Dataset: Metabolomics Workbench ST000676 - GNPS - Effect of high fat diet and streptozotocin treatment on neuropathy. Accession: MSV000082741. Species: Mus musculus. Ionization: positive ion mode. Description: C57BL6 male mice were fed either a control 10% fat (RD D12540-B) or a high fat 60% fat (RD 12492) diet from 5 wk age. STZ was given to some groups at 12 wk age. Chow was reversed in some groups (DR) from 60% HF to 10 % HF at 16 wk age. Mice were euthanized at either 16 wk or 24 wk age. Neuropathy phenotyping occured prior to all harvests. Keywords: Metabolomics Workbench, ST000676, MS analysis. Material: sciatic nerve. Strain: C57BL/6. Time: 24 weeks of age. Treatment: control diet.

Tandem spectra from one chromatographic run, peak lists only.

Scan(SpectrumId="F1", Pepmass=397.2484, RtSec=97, masses=[57.0716,59.0625,83.0503,88.1152,107.0906,115.0776,119.0281,119.0884,121.0613,133.0636,135.0798,161.0957,207.1051,249.0613,256.9557,263.1267,263.1384,271.1512,296.1691,339.1932,343.2945,361.3100,379.2929,379.3075,379.3229,397.2477], heights=[0.01,0.59,0.01,0.02,0.08,0.03,0.12,0.07,0.04,0.08,0.08,0.03,0.08,0.02,0.10,0.06,0.01,0.01,0.01,0.06,0.03,0.06,0.08,0.07,0.05,1.00])

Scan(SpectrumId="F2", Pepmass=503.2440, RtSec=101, masses=[59.0621,88.1117,97.0778,105.0684,119.0863,120.9677,133.0630,164.0074,249.1217,262.9916,281.1368,292.2397,293.0956,297.0584,339.2899,340.2945,362.2827,362.3070,383.1801,397.1532,415.2082,416.2208,444.2425,444.2742,445.1935,445.2068,459.2484,460.2494,486.2975,486.3445,503.2416], heights=[0.15,0.04,0.01,0.04,0.10,0.03,0.02,0.05,0.03,0.01,0.04,0.01,0.02,0.01,0.05,0.21,0.08,0.01,0.02,0.01,0.04,0.01,0.01,0.06,0.02,0.01,0.03,0.33,0.07,0.04,1.00])

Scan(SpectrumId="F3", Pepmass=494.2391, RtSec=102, masses=[88.1156,117.0095,147.0167,165.0280,183.0406,229.0032,271.0497,339.2864,353.2654,379.1038,379.1307,431.1902,435.1690,438.1831,449.2128,453.1884,453.2113,462.3008,463.7700,476.2215,476.2387,477.2163,477.2892,494.2353], heights=[0.04,0.05,0.03,0.07,0.18,0.55,0.06,0.04,0.03,0.07,0.02,0.03,1.00,0.03,0.02,0.03,0.03,0.05,0.02,0.05,0.03,0.95,0.02,0.12])

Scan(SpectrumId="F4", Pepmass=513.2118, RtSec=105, masses=[89.0595,133.0850,134.0901,177.1125,250.9841,327.2014,328.2044,393.1829,457.1513,496.3928,513.2137], heights=[0.05,0.09,0.02,0.04,0.11,0.25,0.24,0.02,1.00,0.13,0.60])

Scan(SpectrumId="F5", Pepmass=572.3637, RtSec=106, masses=[86.0963,104.1083,124.9993,146.9800,184.0730,215.1244,283.2619,367.2824,389.2705,467.2603,510.2134,513.2558,513.2808,554.3622,555.3545,572.3702], heights=[0.01,0.01,0.01,0.01,0.22,0.01,0.01,0.01,0.01,0.01,0.01,0.02,0.01,0.03,0.01,1.00])

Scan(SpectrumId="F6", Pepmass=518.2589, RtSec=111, masses=[104.1067,119.0865,136.9305,146.9782,159.0650,192.9553,313.2684,321.2175,457.2030,459.2497,475.2148,475.2352,516.6661,518.2537], heights=[0.08,0.02,0.02,0.04,0.02,0.03,0.08,0.04,0.82,1.00,0.10,0.08,0.04,0.89])

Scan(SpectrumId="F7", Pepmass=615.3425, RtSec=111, masses=[89.0602,133.0842,134.0892,177.1113,178.1147,221.1384,265.1636,328.2075,371.2252,372.2276,415.2547,416.2563,598.4606,613.5278,615.3443], heights=[0.14,0.35,0.07,0.16,0.07,0.06,0.04,0.04,0.05,0.04,0.78,1.00,0.22,0.05,0.33])

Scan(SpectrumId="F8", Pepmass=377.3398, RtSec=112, masses=[58.0679,59.0615,59.0682,98.9737,160.9901,205.1160,217.0547,235.0578,256.9618,261.0367,261.0467,274.9720,317.0234,317.1154,321.1394,329.3162,342.2615,360.2168], heights=[0.03,0.22,0.03,0.04,0.06,0.03,0.11,0.03,1.00,0.03,0.11,0.02,0.20,0.05,0.02,0.09,0.02,0.13])

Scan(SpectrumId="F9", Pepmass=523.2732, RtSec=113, masses=[59.0627,86.0961,104.1069,105.1096,124.9990,184.0728,185.0750,340.2938,505.3479,521.6974,523.2654], heights=[0.08,0.03,0.21,0.05,0.05,1.00,0.26,0.05,0.57,0.04,0.27])

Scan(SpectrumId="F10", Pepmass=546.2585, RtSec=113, masses=[86.0962,104.1067,105.1061,146.9772,161.9590,179.9817,321.2064,339.2877,340.2856,367.2978,444.2301,457.2027,485.2695,486.2685,486.3016,487.2653,503.2148,503.2437,518.2590,529.3726,529.3907,546.2571], heights=[0.01,0.04,0.02,0.01,0.02,0.04,0.04,0.02,0.01,0.01,0.02,0.13,0.03,0.14,0.02,0.47,0.09,0.01,0.16,0.03,0.02,1.00])

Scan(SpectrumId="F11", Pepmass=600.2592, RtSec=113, masses=[59.0608,89.0582,133.0843,184.0738,243.9606,275.9886,301.1405,319.1949,415.2549,459.2422,466.2039,502.2917,518.3154,518.3358,539.2051,540.2180,540.2404,583.4442,600.2665], heights=[0.02,0.02,0.04,0.06,0.03,0.03,0.04,0.02,0.19,0.07,0.06,0.12,0.02,0.04,1.00,0.11,0.06,0.05,0.78])

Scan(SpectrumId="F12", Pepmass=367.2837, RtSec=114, masses=[55.0559,67.0582,79.0556,83.0868,88.0779,88.1119,89.1150,95.0864,107.0842,121.1015,139.1133,165.1584,191.1817,224.1014,307.2561,309.1491,322.3058,349.3112,367.2836], heights=[0.01,0.01,0.01,0.02,0.01,0.33,0.12,0.01,0.01,0.01,0.01,0.01,0.01,0.01,0.01,0.01,0.03,0.02,1.00])

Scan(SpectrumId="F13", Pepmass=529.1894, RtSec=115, masses=[59.0630,329.2034,470.2825,473.1280,488.2092,529.1898], heights=[0.02,0.02,0.02,0.62,0.04,1.00])

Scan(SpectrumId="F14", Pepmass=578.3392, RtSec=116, masses=[88.1118,192.9547,282.2791,300.2870,321.2093,435.1724,449.1587,457.1985,475.2212,491.2322,517.1512,517.2215,518.2524,519.2693,533.2824,578.3314], heights=[0.17,0.02,0.05,0.04,0.01,0.06,0.01,0.44,0.01,0.02,0.01,0.01,0.45,0.01,0.01,1.00])

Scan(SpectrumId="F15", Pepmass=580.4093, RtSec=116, masses=[88.1111,104.1059,184.0728,301.1404,302.1416,457.2094,459.2047,504.3458,518.2466,520.2712,522.3533,537.2587], heights=[0.02,0.02,0.09,0.17,0.18,0.05,0.03,0.06,0.04,0.03,1.00,0.03])

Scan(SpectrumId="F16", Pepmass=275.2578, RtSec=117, masses=[59.0611,98.9754,107.0722,113.9499,114.0600,114.9465,154.9684,154.9819,155.9710,157.0238,163.1109,173.0922,219.1742,256.9625], heights=[0.11,0.24,0.11,0.04,0.11,0.04,0.09,0.17,0.17,0.18,0.22,0.18,0.08,1.00])

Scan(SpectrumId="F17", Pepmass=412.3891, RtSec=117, masses=[59.0615,88.1111,125.0938,161.1252,219.1770,228.1794,241.1487,324.3007,324.3210,353.2720,371.1810,377.3170,395.2700,395.3149,395.3346,412.3922], heights=[0.36,0.04,0.03,0.02,0.03,0.03,0.03,0.05,0.05,0.03,0.05,0.05,0.07,0.09,0.14,1.00])

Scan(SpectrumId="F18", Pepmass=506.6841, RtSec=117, masses=[59.0616,86.0957,88.1137,135.1242,279.1166,291.2660,321.0194,339.2921,365.2579,365.3058,367.2811,377.0992,433.1465,433.1678,446.9081,472.1834,488.3100,489.1971,489.2193,492.3808], heights=[0.06,0.04,0.04,0.03,0.10,0.20,0.31,0.05,0.03,1.00,0.08,0.42,0.21,0.09,0.09,0.06,0.13,0.05,0.41,0.10])

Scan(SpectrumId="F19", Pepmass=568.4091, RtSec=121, masses=[104.1068,184.0728,492.3444,510.3560,568.4087], heights=[0.02,0.11,0.07,1.00,0.16])

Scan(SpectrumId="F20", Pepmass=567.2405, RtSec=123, masses=[59.0618,466.1892,506.3628,507.3542,509.3788,510.3527,510.3789,526.2358,526.2550,532.3307,548.3110,567.2392], heights=[0.11,0.01,0.01,0.01,0.02,0.01,0.01,0.02,0.02,0.01,0.01,1.00])

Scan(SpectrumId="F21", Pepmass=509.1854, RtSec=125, masses=[88.1121,147.1125,159.0838,175.0176,184.0733,223.0513,241.0601,279.1184,309.2968,321.0205,323.0400,327.2035,335.1681,335.1888,367.2780,368.2866,378.0994,379.0983,380.1039,397.0569,435.1543,435.1808,436.1516,436.1711,453.1229,491.2136,491.2375,492.2039,492.2225,492.2453,507.5745,509.1860], heights=[0.01,0.01,0.02,0.02,0.02,0.10,0.01,0.02,0.01,0.01,0.03,0.01,0.01,0.02,0.06,0.40,0.01,0.04,0.04,0.07,0.01,0.01,0.02,0.04,0.28,0.02,0.01,0.02,0.04,0.05,0.01,1.00])

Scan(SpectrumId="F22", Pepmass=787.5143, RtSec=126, masses=[104.1041,184.0717,473.2631,474.2675,509.2039,509.2235,510.3639,511.3580,522.3335,531.2888,532.2853,532.3409,533.3473,727.3033,787.5192], heights=[0.03,0.04,0.26,0.12,0.02,0.03,0.13,0.05,0.04,0.02,0.03,1.00,0.44,0.06,0.54])

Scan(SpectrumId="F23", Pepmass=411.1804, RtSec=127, masses=[59.0623,105.0682,119.0786,133.0626,133.0870,157.0946,177.1138,243.1023,296.1837,304.6950,310.1705,329.2360,371.2173,393.3063,411.1776], heights=[0.06,0.08,0.03,0.68,0.02,0.04,0.02,0.09,0.15,0.13,0.14,0.02,0.03,0.04,1.00])

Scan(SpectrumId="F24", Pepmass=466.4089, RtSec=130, masses=[155.0085,239.1498,292.2986,293.3041,294.3068,310.3104,311.3146,312.3159,392.2834,421.3470,423.2833,446.2977,448.3082,464.8319,464.9027,466.4120], heights=[0.04,0.16,0.40,0.30,0.77,0.18,0.17,0.56,0.19,0.05,0.18,0.07,1.00,0.07,0.06,0.86])

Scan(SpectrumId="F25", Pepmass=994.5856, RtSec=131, masses=[310.3128,377.0927,433.1523,446.3021,464.3134,489.2134,506.2408,531.2816,580.3738,865.2961,921.3600,977.4173,977.4451,994.5787], heights=[0.01,0.06,0.11,0.03,0.51,0.39,0.14,0.02,0.08,0.03,0.03,0.01,0.02,1.00])

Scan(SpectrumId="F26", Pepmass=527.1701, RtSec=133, masses=[184.0738,223.0489,224.0532,279.1200,280.1113,327.2009,335.1812,453.1345,454.1178,457.1515,471.1176,509.1732,510.1887,527.1741], heights=[0.02,0.05,0.04,0.02,0.02,0.03,0.02,0.02,0.06,0.17,0.02,0.06,0.81,1.00])

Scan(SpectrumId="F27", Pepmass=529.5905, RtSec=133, masses=[104.1038,113.0988,251.0856,270.2373,271.2138,279.1118,417.1507,417.1712,447.2138,455.1283,469.2221,469.2527,469.3047,470.2711,471.2866,471.3096,511.2761,512.1855,512.3410], heights=[0.05,0.13,0.02,0.05,0.04,0.05,0.13,0.05,0.06,0.06,0.08,0.03,0.10,1.00,0.11,0.10,0.07,0.10,0.05])

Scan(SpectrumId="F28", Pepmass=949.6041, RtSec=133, masses=[425.2397,443.2535,486.2942,829.6456,949.6077], heights=[0.03,0.11,0.99,0.02,1.00])

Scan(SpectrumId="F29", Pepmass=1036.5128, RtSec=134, masses=[119.0854,307.1182,397.2018,411.1823,489.2277,506.3586,531.2757,548.3009,780.4847,1036.5105], heights=[0.03,0.02,0.04,0.03,0.02,0.14,1.00,0.46,0.02,0.74])

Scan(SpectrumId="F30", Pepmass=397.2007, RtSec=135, masses=[119.0851,121.0961,133.0653,135.0807,171.1129,196.1292,197.1213,207.0994,263.1291,270.2294,287.2345,288.2415,295.1936,296.1987,314.2070,336.2238,337.2227,337.2440,355.2365,356.1850,356.2191,356.2567,356.2835,362.2771,379.3059,380.2863,380.3072,380.3302,397.2024], heights=[0.31,0.03,0.05,0.03,0.02,0.02,0.03,0.02,0.16,0.03,0.04,0.09,0.32,1.00,0.02,0.03,0.10,0.03,0.08,0.02,0.14,0.04,0.03,0.03,0.03,0.12,0.04,0.03,0.65])

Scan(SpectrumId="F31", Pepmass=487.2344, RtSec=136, masses=[151.0496,176.9912,217.0978,235.1072,281.0695,425.2458,426.2490,443.2535,444.2576], heights=[0.03,0.08,0.08,0.15,0.11,0.02,0.10,0.19,1.00])

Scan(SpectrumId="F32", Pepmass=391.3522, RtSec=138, masses=[59.0617,71.0865,121.0283,149.0229,167.0332,279.1597,391.3536], heights=[0.13,0.03,0.03,1.00,0.12,0.08,0.28])

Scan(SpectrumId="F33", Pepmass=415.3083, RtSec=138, masses=[119.0843,295.1938,296.2012,313.2074,355.2191], heights=[0.14,1.00,0.03,0.05,0.23])

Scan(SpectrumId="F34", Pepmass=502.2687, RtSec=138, masses=[88.1146,136.9259,161.9616,223.0505,279.1147,297.1237,335.1676,339.2809,361.2716,382.1906,429.1632,434.1530,441.2077,443.2759,459.2408,467.3469,467.3674,485.1947,485.2209,485.2536,485.3328,502.2702], heights=[0.02,0.01,0.02,0.01,0.01,0.01,0.02,0.01,0.01,0.01,0.04,0.01,0.35,0.02,0.12,0.02,0.01,0.01,0.12,0.01,0.03,1.00])

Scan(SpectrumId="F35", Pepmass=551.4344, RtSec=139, masses=[88.1122,119.0858,120.0899,133.0591,135.0776,208.1245,236.1508,237.1686,238.1631,273.1225,279.1222,295.1959,309.1553,310.1418,313.2000,400.2074,413.1970,414.1895,464.3165,491.1480,491.1655,491.2298,493.3628,509.2047,510.1750,533.2822,534.2712,534.2967,551.4380], heights=[0.02,0.17,0.06,0.02,0.03,0.02,0.04,0.10,0.08,0.02,0.11,0.86,0.02,0.03,0.05,0.03,0.04,0.05,0.17,0.08,0.03,0.04,0.03,0.03,0.02,0.02,0.28,0.61,1.00])

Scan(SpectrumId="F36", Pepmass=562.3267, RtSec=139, masses=[162.9562,173.0776,295.1927,405.1089,441.2114,459.2234,461.1822,501.1695,502.2599,503.2480,503.2673,517.2463,524.2225,527.3018,545.2600,545.3127,562.3282], heights=[0.02,0.03,0.02,0.04,0.54,0.06,0.09,0.04,0.90,0.06,0.10,0.02,0.05,0.02,0.05,0.04,1.00])

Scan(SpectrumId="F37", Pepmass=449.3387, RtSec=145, masses=[59.0622,284.9297,346.3033,389.2990,391.3634,449.3416], heights=[0.36,0.01,0.02,0.04,0.05,1.00])

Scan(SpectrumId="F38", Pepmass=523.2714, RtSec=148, masses=[59.0627,60.0657,104.1102,181.0421,184.0772,211.0899,235.1403,235.1483,237.1460,331.1468,403.2110,403.2297,463.1420,463.2293,505.3638,523.2724], heights=[0.12,0.01,0.01,0.01,0.04,0.01,0.01,0.02,0.02,0.04,0.08,0.02,0.02,0.03,0.03,1.00])

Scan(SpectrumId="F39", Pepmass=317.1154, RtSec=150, masses=[59.0699,98.9743,102.0939,111.1124,196.9150,233.1445,256.9680,257.2702,258.2391,282.2505,299.1833,300.2652,300.2926,317.1148], heights=[0.01,0.02,0.02,0.01,0.02,0.01,0.13,0.04,0.01,0.04,0.02,0.02,0.02,1.00])

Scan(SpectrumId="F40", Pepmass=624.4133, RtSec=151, masses=[59.0617,436.3071,459.2457,461.2790,504.3098,506.2885,520.2811,524.3729,524.4004,535.2496,562.3173,562.3386,564.2078,564.3117,565.3315,607.3517,624.4089], heights=[0.18,0.02,0.01,0.02,0.02,0.01,0.03,0.04,0.03,0.03,0.10,0.07,0.03,0.07,0.03,0.01,1.00])
